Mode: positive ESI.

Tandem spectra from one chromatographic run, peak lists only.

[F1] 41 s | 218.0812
STRONG (over 25%): m/z 218.0816
WEAK (up to 25%): m/z 60.0449, 172.9529, 172.9433, 72.0812, 154.9419, 194.9442, 91.8887, 87.0441, 86.0966, 183.1024, 172.0611, 132.1023, 128.9516, 173.1291, 130.0502, 120.0810, 154.1638, 190.9539, 176.9720, 208.7895, 154.0865, 183.0660, 117.8389, 72.0449, 58.0516

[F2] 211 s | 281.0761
STRONG (over 25%): m/z 281.0761
WEAK (up to 25%): m/z 99.0443, 216.9509, 107.0856, 265.1434, 127.1118, 113.0596, 246.9137, 75.0514, 137.0963, 179.1063, 121.1015

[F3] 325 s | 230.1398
STRONG (over 25%): m/z 230.1401
WEAK (up to 25%): m/z 148.0870, 97.0649, 137.0968, 195.1389, 109.1008, 212.1651, 60.9963

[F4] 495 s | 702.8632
STRONG (over 25%): m/z 226.9515, 158.9641, 90.9766
WEAK (up to 25%): m/z 362.9262, 227.9546, 294.9388

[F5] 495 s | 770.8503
STRONG (over 25%): m/z 226.9515, 158.9641, 90.9767
WEAK (up to 25%): m/z 362.9266, 227.9552

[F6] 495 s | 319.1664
STRONG (over 25%): m/z 319.1666, 184.8893
WEAK (up to 25%): m/z 252.8762, 91.8889, 90.9767, 182.8949
